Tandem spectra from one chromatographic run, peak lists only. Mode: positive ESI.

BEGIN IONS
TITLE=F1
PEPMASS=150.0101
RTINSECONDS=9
105.0290 999
END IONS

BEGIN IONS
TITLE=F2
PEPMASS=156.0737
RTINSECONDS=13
82.0441 12
83.0544 14
95.0536 41
110.0662 463
111.0507 15
111.0705 56
115.9527 14
130.0548 10
156.0731 999
END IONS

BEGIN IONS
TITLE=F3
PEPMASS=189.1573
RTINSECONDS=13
76.0683 113
114.0826 62
120.0028 162
122.9190 58
129.0564 62
130.0807 247
130.1184 67
132.0617 58
147.0175 78
165.0297 200
171.1451 576
173.0871 69
179.0528 56
189.1567 999
END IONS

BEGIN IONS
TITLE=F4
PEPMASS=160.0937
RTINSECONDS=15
88.0713 7
99.0578 6
100.0160 7
101.0580 8
102.0838 6
103.0338 9
116.0665 10
136.0148 5
144.0626 18
148.9818 6
149.0234 7
160.0935 999
END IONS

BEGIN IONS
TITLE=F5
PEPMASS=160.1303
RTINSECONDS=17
97.0598 38
101.0515 105
113.0203 46
137.0232 125
142.0790 121
145.0253 22
146.0295 33
160.1316 999
END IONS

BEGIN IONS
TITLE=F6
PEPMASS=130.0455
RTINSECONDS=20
84.0386 431
85.0229 34
90.0445 47
110.9965 45
130.0466 999
END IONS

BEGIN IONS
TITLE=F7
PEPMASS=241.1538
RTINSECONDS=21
109.0990 22
119.0421 19
146.0856 27
168.0923 22
172.9330 18
177.9542 33
182.0714 18
195.0704 30
196.0800 49
197.1078 22
203.0753 17
224.0616 22
234.9896 25
241.1532 999
END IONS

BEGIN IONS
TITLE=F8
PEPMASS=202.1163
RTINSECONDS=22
88.0675 85
115.0328 54
130.0683 49
132.0608 50
134.0861 38
140.1136 67
152.0329 65
158.1255 157
167.0579 49
173.9520 52
177.9495 54
179.0325 47
183.1118 56
202.1160 999
END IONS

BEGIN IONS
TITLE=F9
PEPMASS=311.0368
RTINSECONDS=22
101.0465 77
113.0322 100
130.0473 69
135.0018 867
136.0065 146
136.9258 77
164.9890 74
172.0765 74
199.0165 633
217.0184 77
267.1421 72
304.9004 80
309.1738 74
311.0353 999
END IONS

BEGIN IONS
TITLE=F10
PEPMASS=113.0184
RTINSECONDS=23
112.0464 69
113.0172 999
113.0524 61
END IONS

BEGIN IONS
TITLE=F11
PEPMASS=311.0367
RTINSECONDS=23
117.0651 71
123.0431 69
134.9995 750
135.9990 69
136.0543 65
138.0885 81
182.0079 57
194.9920 73
199.0198 495
200.0251 77
215.0125 95
249.1503 67
252.9589 61
311.0361 999
END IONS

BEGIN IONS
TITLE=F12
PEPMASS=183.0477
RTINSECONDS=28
90.9446 64
107.9464 41
133.9563 60
140.0409 77
141.9545 141
148.0345 97
150.9490 41
157.0403 42
158.9970 41
159.9670 294
165.0405 58
166.0459 182
168.0255 58
183.0493 999
END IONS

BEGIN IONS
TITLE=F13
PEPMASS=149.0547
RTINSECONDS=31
105.0297 154
118.9364 44
118.9621 46
131.9253 36
131.9965 72
146.0338 55
149.0579 999
END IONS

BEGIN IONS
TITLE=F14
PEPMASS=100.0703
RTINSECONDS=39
98.9780 146
100.0698 999
END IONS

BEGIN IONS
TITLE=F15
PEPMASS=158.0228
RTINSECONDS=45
74.9687 88
78.9849 46
86.9302 51
106.0042 78
106.9856 212
110.9972 85
113.0948 54
116.9749 90
124.9991 151
128.9458 173
141.9539 41
144.0195 54
158.0233 999
END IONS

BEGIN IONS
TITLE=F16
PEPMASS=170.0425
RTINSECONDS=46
84.9569 33
94.0221 50
94.9185 33
94.9721 41
95.0068 730
123.0742 72
124.0353 999
125.0370 121
147.0248 41
147.0435 52
152.0299 704
153.0333 50
167.0235 56
170.0416 858
END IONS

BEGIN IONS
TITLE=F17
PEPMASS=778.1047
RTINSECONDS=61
157.0818 999
159.0871 63
218.0412 155
237.0103 98
240.0344 70
342.8182 76
440.8846 73
571.7199 89
580.9684 70
581.2571 98
604.6866 92
644.0128 126
691.9612 73
749.9573 82
END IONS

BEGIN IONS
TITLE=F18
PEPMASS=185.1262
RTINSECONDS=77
93.0633 70
115.9596 64
125.1021 210
126.0863 548
133.9711 82
141.9538 76
143.1174 308
144.9634 85
161.9773 70
163.9367 134
170.0556 85
179.0220 67
181.9524 131
185.1249 999
END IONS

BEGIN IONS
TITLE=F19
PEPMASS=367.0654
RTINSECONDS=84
133.0813 68
181.0033 110
199.0133 184
199.0352 81
208.0815 52
269.9621 103
323.9716 68
337.0530 52
340.0463 84
346.9798 58
356.9539 94
358.9845 61
365.1366 999
367.0635 194
END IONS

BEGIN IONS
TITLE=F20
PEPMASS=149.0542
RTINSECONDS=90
105.0298 98
106.0326 55
117.0091 51
130.0842 115
149.0562 999
END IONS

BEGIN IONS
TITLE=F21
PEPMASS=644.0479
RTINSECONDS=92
80.9414 735
83.0150 588
258.8559 705
327.2136 529
477.9865 882
482.9039 676
493.8263 646
497.9536 617
507.4407 999
520.0011 617
538.8526 588
550.7783 588
552.9136 882
641.0018 676
END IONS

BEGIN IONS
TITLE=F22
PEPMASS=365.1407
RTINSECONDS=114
245.9622 742
257.0980 885
286.9137 542
311.9135 457
333.7444 999
340.8940 485
END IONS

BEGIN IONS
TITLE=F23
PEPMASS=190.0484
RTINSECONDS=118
84.9539 63
125.9816 35
144.0416 230
162.0513 312
188.0808 43
190.0467 999
END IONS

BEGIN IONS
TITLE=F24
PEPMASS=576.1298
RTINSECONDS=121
105.0297 37
180.0646 108
181.0637 45
210.0415 39
236.0213 92
254.0311 112
327.1024 48
345.1050 32
353.0788 34
397.0742 399
398.0760 56
415.0823 999
416.0837 155
417.0833 42
END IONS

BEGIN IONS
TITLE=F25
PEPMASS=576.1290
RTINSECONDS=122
105.0268 55
180.0667 119
192.0324 156
236.0215 223
254.0311 154
327.1047 94
337.1057 50
345.1126 68
397.0699 653
398.0669 107
415.0133 51
415.0796 999
416.0811 217
417.0838 78
END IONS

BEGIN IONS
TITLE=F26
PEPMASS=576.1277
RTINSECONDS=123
180.0638 98
192.0323 61
236.0190 127
254.0325 186
327.1023 65
353.0757 53
355.9890 75
372.0970 57
397.0717 298
398.0757 50
415.0796 999
416.0848 230
417.0910 47
536.9910 53
END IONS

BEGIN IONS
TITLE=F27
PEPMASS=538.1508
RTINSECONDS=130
136.0685 107
151.0962 409
166.0573 52
168.0888 68
168.1052 76
170.1111 53
183.0474 65
195.0216 107
198.0569 999
199.0570 77
287.1030 140
342.1198 53
362.0561 57
538.1561 225
END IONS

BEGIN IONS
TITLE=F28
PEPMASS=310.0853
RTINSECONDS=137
84.0374 26
88.0309 19
112.0350 12
130.0452 248
131.0480 19
166.0152 31
181.0399 999
182.0420 113
183.0345 24
199.0234 12
217.0041 12
285.0404 16
287.0884 13
310.0850 222
END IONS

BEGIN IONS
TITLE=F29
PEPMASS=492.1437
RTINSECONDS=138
136.0571 90
182.0588 105
183.0671 77
201.9118 74
240.0238 80
314.0947 185
316.1086 624
317.1110 108
317.1377 82
318.1085 74
356.0703 100
428.1547 80
490.1201 139
492.1392 999
END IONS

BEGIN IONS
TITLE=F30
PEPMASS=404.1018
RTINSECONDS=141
92.0669 37
164.9818 28
191.1277 37
194.8753 27
196.0315 31
221.0072 29
228.0658 213
230.0547 28
249.9043 43
298.8944 27
324.0085 27
337.1056 47
390.0342 39
404.1010 999
END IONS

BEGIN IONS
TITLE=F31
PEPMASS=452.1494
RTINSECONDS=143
149.0792 82
152.0851 151
242.1303 57
269.1400 47
285.1355 219
286.1436 69
299.1608 78
300.1649 888
301.1600 91
331.1303 292
332.1323 77
347.9424 51
369.1296 51
452.1524 999
END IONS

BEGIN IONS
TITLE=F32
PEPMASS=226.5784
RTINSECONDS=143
120.0073 139
121.0136 132
122.0209 297
123.0265 132
136.0702 142
147.0196 126
150.0860 303
156.9931 110
166.0652 999
168.1017 135
171.9996 110
180.0498 184
181.0394 161
182.0426 448
END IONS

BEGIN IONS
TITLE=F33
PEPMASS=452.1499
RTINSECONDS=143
149.0778 64
152.0879 343
165.0919 80
276.0899 115
285.1416 249
286.1404 88
299.1588 158
300.1659 456
301.1649 78
331.1286 183
369.0465 80
411.9883 58
423.0487 62
452.1507 999
END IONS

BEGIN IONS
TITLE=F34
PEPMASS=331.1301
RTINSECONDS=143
105.0282 154
137.9970 87
149.0556 999
150.0595 150
151.0982 328
168.1011 267
180.0541 117
185.1637 94
198.0600 869
285.9678 80
288.1246 100
314.0955 304
315.0880 124
331.1312 434
END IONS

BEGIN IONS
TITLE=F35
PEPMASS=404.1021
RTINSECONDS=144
103.0293 64
131.0686 49
141.0130 64
163.0706 150
180.0702 60
213.0738 54
216.9825 49
223.0647 75
228.0676 500
229.0697 86
295.1088 94
299.8858 75
302.9390 60
404.0993 999
END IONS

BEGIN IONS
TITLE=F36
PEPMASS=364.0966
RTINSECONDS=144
147.0460 176
152.0672 170
167.0920 194
232.0661 103
250.0874 145
266.0369 188
288.9266 97
289.9902 139
291.0745 170
300.1316 139
314.8311 133
358.9241 121
362.2407 103
364.0947 999
END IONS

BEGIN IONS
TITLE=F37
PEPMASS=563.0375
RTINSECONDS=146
233.0165 86
235.9797 93
242.9583 90
248.0273 70
271.0281 138
271.0588 106
293.0135 999
322.1374 83
324.9587 131
329.0324 83
343.1334 77
396.8923 74
458.5302 99
479.9617 99
END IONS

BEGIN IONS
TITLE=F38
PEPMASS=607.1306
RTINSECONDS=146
130.0607 87
173.0871 71
271.0249 105
296.8963 74
337.1038 999
338.1124 183
410.1649 74
413.9793 84
455.9461 74
460.7720 99
486.8973 84
509.5157 118
565.1174 87
583.1920 81
END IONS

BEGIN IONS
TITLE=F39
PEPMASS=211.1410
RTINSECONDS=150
85.0253 67
107.0829 49
114.0895 58
131.0676 52
144.9781 58
150.0639 81
153.0961 104
183.1463 133
193.0415 64
195.1235 61
211.1419 999
END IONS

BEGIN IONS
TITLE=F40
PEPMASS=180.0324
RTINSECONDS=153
106.0647 78
107.0631 46
122.0497 55
137.0007 75
137.0779 78
140.9826 83
150.0553 118
152.0672 49
163.0583 89
165.0083 89
168.0453 66
168.0620 112
180.0307 999
END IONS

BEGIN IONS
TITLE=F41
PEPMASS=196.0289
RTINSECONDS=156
91.0476 225
98.9798 131
115.9969 76
133.0340 104
148.0610 76
149.1280 83
154.9296 93
156.0710 86
163.0486 214
168.9432 83
174.9698 90
177.0371 83
184.0027 114
196.0252 999
END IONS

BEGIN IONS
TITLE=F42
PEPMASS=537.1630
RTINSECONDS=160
107.0364 37
157.0643 61
175.0710 75
178.0136 43
187.0784 36
189.1032 40
205.0838 999
206.0877 216
223.0937 121
285.1424 62
359.2223 36
361.3709 42
381.1188 36
479.2063 45
END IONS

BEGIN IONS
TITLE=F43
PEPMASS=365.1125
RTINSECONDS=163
131.0860 253
133.0913 231
133.9852 177
151.1091 284
169.1175 999
170.1214 192
194.1204 215
232.0805 177
243.1024 200
246.9605 177
260.9947 169
283.0441 208
324.8849 192
329.1574 154
END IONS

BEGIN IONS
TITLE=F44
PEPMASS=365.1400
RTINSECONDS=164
107.0458 78
123.1064 86
135.1092 67
153.1211 67
162.0002 67
171.1335 83
207.1372 75
247.1007 70
263.0816 91
315.1449 62
320.9073 59
326.9229 62
337.2093 64
365.1363 999
END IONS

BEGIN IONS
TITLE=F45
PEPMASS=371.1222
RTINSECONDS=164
124.0755 78
145.1004 78
166.0889 105
190.0800 473
191.0887 87
204.0265 99
218.1625 105
220.0415 165
221.0298 999
298.1206 99
304.9979 93
317.9876 99
369.1810 78
371.1206 915
END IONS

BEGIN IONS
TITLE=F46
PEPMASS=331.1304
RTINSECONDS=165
80.9399 11
149.0556 111
180.0465 17
271.1439 11
272.1452 15
273.1510 11
283.1283 21
298.1445 29
299.1590 15
301.0825 16
315.0940 11
316.1071 27
329.1186 24
331.1300 999
END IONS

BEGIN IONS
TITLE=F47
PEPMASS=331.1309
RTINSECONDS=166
105.0290 17
120.0798 19
149.0557 156
150.0862 28
151.0894 12
180.0421 12
258.1289 11
272.1446 13
283.1246 31
298.1501 27
299.1560 14
315.1107 14
316.1091 37
331.1300 999
END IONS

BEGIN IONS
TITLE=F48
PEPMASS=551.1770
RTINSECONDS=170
174.0651 13
175.0751 17
189.0908 48
201.0832 17
203.1038 27
207.1035 12
219.0033 13
219.1000 999
220.1023 113
221.0978 23
237.1130 122
238.1191 13
300.1656 17
446.1212 13
END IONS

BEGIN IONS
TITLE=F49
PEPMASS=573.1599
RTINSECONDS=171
229.1340 58
293.0714 53
330.8483 72
337.1084 70
397.1266 999
398.1293 174
446.0305 65
467.1196 55
468.7817 60
481.4810 70
537.8633 55
570.9924 94
571.0280 55
573.1537 533
END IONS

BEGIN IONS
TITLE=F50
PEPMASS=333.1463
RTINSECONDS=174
149.0559 790
150.0603 91
150.0858 112
151.0908 106
152.0889 88
165.1278 60
168.0974 77
182.0611 550
190.9838 59
283.1256 56
300.1676 128
331.0819 79
331.1322 586
333.1455 999
END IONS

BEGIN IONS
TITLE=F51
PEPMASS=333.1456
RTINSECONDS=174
105.0289 45
149.0557 583
150.0880 135
151.0918 40
152.0874 48
165.0164 42
168.1042 105
182.0631 312
254.1260 42
255.1340 40
300.1659 169
331.1301 999
331.2045 76
333.1447 894
END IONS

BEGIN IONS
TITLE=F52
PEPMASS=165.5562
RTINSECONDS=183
123.9798 297
124.0464 237
126.0652 297
130.0498 297
139.0100 257
141.0358 267
143.9912 999
148.0709 386
148.1485 247
152.0302 317
155.0502 633
157.0414 237
162.0079 267
164.0229 247
END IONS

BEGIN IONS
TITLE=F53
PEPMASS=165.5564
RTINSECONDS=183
82.0523 553
104.0473 625
113.0218 535
134.0607 410
139.0539 607
143.9885 999
148.0727 375
157.0422 464
END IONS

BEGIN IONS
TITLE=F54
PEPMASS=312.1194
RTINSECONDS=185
85.0252 285
121.0888 169
149.0541 391
165.0856 113
189.0113 94
225.0901 91
226.1215 106
251.1221 91
253.1419 210
273.1790 94
293.0731 150
301.1128 97
310.2012 999
312.1186 886
END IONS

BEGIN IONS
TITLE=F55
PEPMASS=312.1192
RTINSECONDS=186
85.0217 78
111.0723 31
121.0923 44
149.0559 193
159.0908 30
166.0934 35
251.1240 33
271.0961 25
295.2036 24
296.1705 24
310.0687 27
310.2004 436
310.2467 25
312.1200 999
END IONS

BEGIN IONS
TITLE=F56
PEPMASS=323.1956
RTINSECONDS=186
75.0870 110
183.0327 122
199.9708 70
213.1242 127
214.0458 72
225.9559 67
227.1407 433
237.0772 70
248.1190 72
270.1072 52
276.9571 55
288.2191 72
301.3640 97
323.1955 999
END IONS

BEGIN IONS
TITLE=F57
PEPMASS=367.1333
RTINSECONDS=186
135.1131 67
138.0491 69
191.1062 75
199.0163 75
275.9206 108
286.9940 64
312.0806 72
316.9370 69
330.9789 64
334.0421 67
335.2078 67
365.1317 999
365.1899 80
365.2323 111
END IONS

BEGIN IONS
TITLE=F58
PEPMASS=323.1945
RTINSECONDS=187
130.0820 82
173.0361 75
183.0705 88
203.0972 88
215.1383 75
227.1482 144
264.9671 72
277.9383 111
281.0527 78
283.0300 98
285.0033 72
287.2146 134
289.2133 72
323.1962 999
END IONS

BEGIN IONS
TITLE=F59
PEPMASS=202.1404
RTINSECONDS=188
95.0399 68
114.1232 613
117.0618 47
156.1355 999
156.9787 70
158.0472 64
160.1314 412
160.9219 51
163.0054 51
178.9707 49
179.9822 77
184.1308 47
185.1156 49
202.1418 160
END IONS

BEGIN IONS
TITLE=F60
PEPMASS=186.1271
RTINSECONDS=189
75.0190 176
84.9570 71
89.0360 50
105.9337 71
127.0888 276
144.9897 74
145.1015 239
146.9527 63
163.1117 999
164.1145 163
181.0102 66
181.1223 337
186.1279 152
END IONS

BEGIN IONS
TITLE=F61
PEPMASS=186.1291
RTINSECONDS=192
75.0193 133
76.9948 73
103.0534 55
126.0861 60
127.0926 276
141.9720 58
143.9934 55
145.1029 153
163.1122 999
164.1170 93
170.0570 68
179.9823 80
181.1209 201
186.1294 176
END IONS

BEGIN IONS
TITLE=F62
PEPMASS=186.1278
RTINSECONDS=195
76.9998 71
83.0805 144
144.9641 45
145.0992 306
146.1084 59
147.0969 45
159.0552 71
161.0941 51
161.9676 68
163.1124 999
164.1114 113
181.1212 246
181.9408 68
186.1287 192
END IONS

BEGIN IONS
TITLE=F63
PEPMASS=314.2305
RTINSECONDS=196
85.0226 116
99.0401 42
105.0313 72
149.0572 999
150.0615 150
151.0682 44
214.9714 60
252.9110 57
253.1442 107
255.0217 63
255.1556 141
277.9455 42
312.2193 241
314.2350 512
END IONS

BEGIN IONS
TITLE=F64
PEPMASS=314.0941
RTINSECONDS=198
85.0264 57
105.0299 42
132.9838 60
137.0593 47
149.0560 999
150.0554 96
214.9771 63
234.0160 45
247.8177 44
251.9588 47
256.1183 60
277.2224 44
312.2235 54
314.0947 645
END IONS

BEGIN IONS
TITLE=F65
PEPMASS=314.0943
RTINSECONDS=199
86.0249 43
105.0282 73
135.1054 39
145.1051 39
149.0574 999
157.0545 56
158.0390 51
213.0063 67
238.0874 40
243.0772 44
255.1501 74
281.1245 130
299.0722 56
314.0953 731
END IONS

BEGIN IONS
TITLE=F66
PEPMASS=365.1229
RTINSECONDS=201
99.9826 338
174.9021 261
189.0356 415
219.0644 369
253.9534 369
286.1445 999
306.9261 277
320.1651 369
322.9798 261
339.8404 384
341.0797 523
343.0398 323
349.2373 476
362.3471 307
END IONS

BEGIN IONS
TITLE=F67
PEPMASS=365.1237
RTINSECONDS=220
82.9407 571
205.1210 510
246.9770 347
250.8771 428
277.0039 490
279.0084 408
282.9978 367
303.1016 490
334.1057 999
340.9808 449
362.1929 551
363.1281 653
363.2292 571
363.2990 387
END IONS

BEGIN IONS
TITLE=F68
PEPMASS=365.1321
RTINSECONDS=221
187.1527 33
243.0959 54
261.0779 52
278.9113 34
295.0496 31
306.0929 34
306.9458 108
316.8680 39
321.1125 52
323.0176 41
342.9673 31
345.1343 38
348.0287 57
365.1367 999
END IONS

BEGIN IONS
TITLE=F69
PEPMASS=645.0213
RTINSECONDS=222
267.0118 938
279.7648 848
322.1364 999
410.7603 817
431.9496 726
454.0895 697
462.8029 848
479.9834 908
506.7716 726
525.8417 999
545.0341 757
554.4545 848
584.7247 787
621.9901 757
END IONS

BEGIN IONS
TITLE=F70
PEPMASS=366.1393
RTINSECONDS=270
108.0847 231
173.1673 273
238.9894 231
268.8521 231
274.0868 316
364.1344 273
366.1428 999
END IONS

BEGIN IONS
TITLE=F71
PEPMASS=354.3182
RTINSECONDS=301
75.0199 120
95.0113 88
131.0673 97
132.0901 97
205.1605 81
242.8292 110
313.2811 256
314.0942 84
331.2122 120
331.3035 999
332.3001 114
350.3100 84
352.3677 88
354.3161 425
END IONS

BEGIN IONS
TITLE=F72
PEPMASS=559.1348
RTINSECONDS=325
223.0670 87
225.0576 83
226.0421 55
233.0208 48
238.9518 67
253.8840 65
284.0763 43
301.0557 67
355.0733 61
356.0737 48
359.2537 48
373.0989 72
374.0922 43
559.1329 999
END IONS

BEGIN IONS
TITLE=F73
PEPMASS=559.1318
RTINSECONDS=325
223.0642 47
225.0607 27
298.0853 20
299.0453 23
301.0580 30
355.0653 27
356.0648 17
357.0666 44
359.0603 16
371.1004 21
372.1071 23
373.1022 49
374.1087 61
559.1320 999
END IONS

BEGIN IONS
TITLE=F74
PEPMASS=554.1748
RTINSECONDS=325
223.0629 638
224.0669 149
225.0441 184
281.0490 152
285.0094 224
297.0807 119
299.0554 209
355.0683 570
356.0654 149
357.0614 141
371.1003 999
372.1036 259
373.1017 280
551.6292 182
END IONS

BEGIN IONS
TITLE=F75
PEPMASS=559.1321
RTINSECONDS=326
193.0695 34
223.0637 31
225.0494 66
229.9858 34
268.9879 32
297.1038 31
301.0623 48
303.1154 31
332.1093 37
357.0676 56
358.0742 39
371.0973 60
371.1485 37
559.1325 999
END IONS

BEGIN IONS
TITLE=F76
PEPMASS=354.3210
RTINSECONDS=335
83.0819 95
95.0124 67
127.0921 67
153.0898 75
295.2834 95
307.9352 71
313.2859 125
331.3033 999
332.3071 105
333.3209 119
349.3121 101
349.3419 79
352.1577 97
354.3184 494
END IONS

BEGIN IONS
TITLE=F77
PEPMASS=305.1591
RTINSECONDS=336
137.0706 66
138.8981 60
167.9899 60
245.8832 75
280.8986 107
291.1373 75
303.1240 69
303.1463 86
303.2415 57
305.1579 999
END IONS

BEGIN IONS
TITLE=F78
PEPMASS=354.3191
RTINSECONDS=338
101.0435 78
129.0648 59
147.0792 101
182.8661 57
293.0856 59
295.2787 67
313.2939 341
314.2907 158
315.2992 70
328.0619 57
331.3027 999
332.3094 236
349.3015 124
354.3163 510
END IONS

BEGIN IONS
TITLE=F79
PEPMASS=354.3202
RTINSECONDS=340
95.0220 57
99.0574 66
113.0675 44
127.0813 51
129.0680 50
131.0868 109
167.1754 58
181.1973 55
195.2126 45
313.2927 329
314.2913 79
331.3013 999
332.3019 127
354.3212 552
END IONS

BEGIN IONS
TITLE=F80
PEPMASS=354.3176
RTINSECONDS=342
76.9981 99
83.0772 64
96.0095 67
113.0734 71
135.0781 73
143.0846 60
147.0796 77
295.2891 96
313.2889 135
331.3001 999
332.3043 178
333.3081 69
349.3174 73
354.3174 585
END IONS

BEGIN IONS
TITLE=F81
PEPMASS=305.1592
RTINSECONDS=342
80.9290 85
133.9255 61
145.0872 97
182.9413 100
234.8980 67
236.8783 61
252.9051 76
253.8915 64
262.8889 64
282.8922 58
300.9117 67
303.1325 82
303.2206 55
305.1565 999
END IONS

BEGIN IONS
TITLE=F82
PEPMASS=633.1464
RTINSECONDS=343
223.0633 73
224.0593 79
297.0835 60
301.0610 51
337.1037 55
355.0659 76
357.0657 151
371.0973 71
372.1057 105
373.0963 274
374.0986 118
431.0813 66
447.1230 99
633.1486 999
END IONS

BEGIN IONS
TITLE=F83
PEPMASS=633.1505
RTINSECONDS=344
223.0638 55
225.0634 49
301.0569 47
355.0709 68
357.0707 69
358.0708 44
371.0997 133
372.0990 105
373.0982 154
374.1016 80
375.0938 38
447.1251 40
448.1221 35
633.1496 999
END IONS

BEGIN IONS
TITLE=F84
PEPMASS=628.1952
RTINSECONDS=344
223.0617 501
281.0542 149
285.0115 182
297.0823 242
299.0612 270
355.0688 693
356.0694 237
357.0700 228
359.0323 167
371.1013 999
372.1006 343
373.0954 244
429.0909 171
445.1221 210
END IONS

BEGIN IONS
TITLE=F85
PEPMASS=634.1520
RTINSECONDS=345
167.0276 91
225.0635 114
285.0521 91
302.8080 84
309.8950 81
357.0872 123
358.0688 101
365.1365 81
373.0991 162
374.0894 126
374.1085 178
616.1295 81
631.4590 97
634.1506 999
END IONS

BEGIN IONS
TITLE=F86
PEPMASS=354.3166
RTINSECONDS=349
75.0197 46
93.0315 45
97.0980 80
99.0628 48
129.0718 52
131.0876 112
192.0440 48
295.2831 59
313.2927 276
314.2929 92
331.3012 999
332.3005 134
349.3121 159
354.3188 579
END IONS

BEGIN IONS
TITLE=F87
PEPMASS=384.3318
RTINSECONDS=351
179.0654 53
192.8949 56
215.0221 46
219.0759 41
277.8756 49
313.9427 63
314.7622 68
321.3091 119
327.0743 51
338.3454 109
384.3280 999
END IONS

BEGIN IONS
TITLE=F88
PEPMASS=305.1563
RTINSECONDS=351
89.0538 88
135.9212 51
191.8842 56
220.2028 53
224.0623 45
245.1571 56
250.8920 45
253.8929 53
256.8720 53
280.9001 107
282.8926 51
298.9215 61
303.1396 104
305.1569 999
END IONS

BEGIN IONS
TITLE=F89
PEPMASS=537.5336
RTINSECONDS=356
135.0862 70
281.2908 354
282.2782 999
283.2732 175
284.2850 54
299.3087 575
300.3083 116
310.3177 52
363.1663 54
381.8015 48
427.7793 46
489.8080 148
508.8221 52
537.5410 627
END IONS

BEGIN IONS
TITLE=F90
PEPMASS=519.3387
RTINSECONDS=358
175.1208 90
235.0509 115
291.1148 588
347.1778 977
348.1739 146
403.0951 113
403.2401 453
404.2411 338
422.8916 79
459.3043 999
460.3135 346
461.3027 104
481.2667 104
481.2980 135
END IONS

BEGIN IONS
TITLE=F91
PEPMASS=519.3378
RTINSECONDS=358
97.0588 69
190.8862 62
235.0535 127
291.1156 164
347.1799 377
348.1623 95
348.1843 103
403.2367 443
404.2487 129
404.4521 60
459.3016 999
460.3037 131
481.2914 151
517.3872 60
END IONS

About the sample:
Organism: Homo sapiens
Instrument: maXis
Material: urine
Clinical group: healthy
Project: DrugMetabolism
Tags: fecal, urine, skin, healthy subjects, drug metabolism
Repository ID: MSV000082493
